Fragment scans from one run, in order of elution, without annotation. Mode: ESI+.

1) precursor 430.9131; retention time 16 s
133.0903 12
140.9644 7
223.1164 7
226.9535 21
242.0075 6
252.8017 8
311.1663 13
321.8937 8
339.8670 9
415.2546 13
428.2260 100
428.7340 21
429.1651 13
429.2320 11

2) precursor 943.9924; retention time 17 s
131.0742 5
322.9845 7
514.9199 8
568.2910 6
618.8339 7
681.7239 6
693.7351 6
768.7767 9
772.3022 7
777.7985 6
778.6219 7
780.7626 7
894.2642 7
943.9928 100

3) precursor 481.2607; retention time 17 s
89.0571 6
110.1004 6
122.0561 7
166.0898 6
216.9210 6
299.8755 6
342.8522 6
361.0244 5
375.1996 4
402.1828 5
436.8732 6
437.2318 6
479.2012 13
481.2608 100

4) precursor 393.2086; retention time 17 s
108.0645 9
146.9958 9
225.0677 7
251.1595 7
270.8703 10
300.8797 7
301.1986 7
334.8831 7
340.8720 8
344.9381 7
370.1538 10
391.1918 8
391.2883 7
393.2091 100

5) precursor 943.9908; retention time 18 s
513.8530 6
660.7806 6
671.2698 7
697.7235 5
737.6918 6
737.7894 6
741.2482 9
763.7886 7
804.1921 7
825.7161 10
828.8991 7
893.6916 6
904.9266 6
943.9876 100

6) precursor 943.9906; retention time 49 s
193.0848 11
492.7709 7
560.8433 6
578.7687 11
710.6553 7
727.6528 7
755.7497 8
756.7390 8
758.1186 8
770.6577 7
793.5986 8
804.9524 9
866.7048 8
943.9924 100

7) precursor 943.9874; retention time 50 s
378.9381 10
434.8832 7
446.7826 8
472.8768 11
510.7403 8
620.6730 8
672.2843 13
676.6593 19
749.3511 15
754.6841 12
763.8133 7
848.5580 7
886.6918 7
943.9933 100

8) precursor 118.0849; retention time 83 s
98.0953 7
106.0293 9
106.4976 9
118.0876 100

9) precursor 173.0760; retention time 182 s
109.1028 9
115.0375 11
130.9734 11
132.0016 5
137.1276 9
150.0137 9
173.0793 100

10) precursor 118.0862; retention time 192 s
96.9944 10
118.0850 100

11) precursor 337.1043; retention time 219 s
130.9986 11
164.9301 8
200.8893 6
290.1017 9
315.0864 6
316.9888 7
318.9788 15
337.1054 100

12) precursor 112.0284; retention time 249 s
84.0143 25
93.0202 57
99.0228 12
106.0294 10
112.0286 100

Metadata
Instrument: maXis 4G
Run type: blank
Dataset: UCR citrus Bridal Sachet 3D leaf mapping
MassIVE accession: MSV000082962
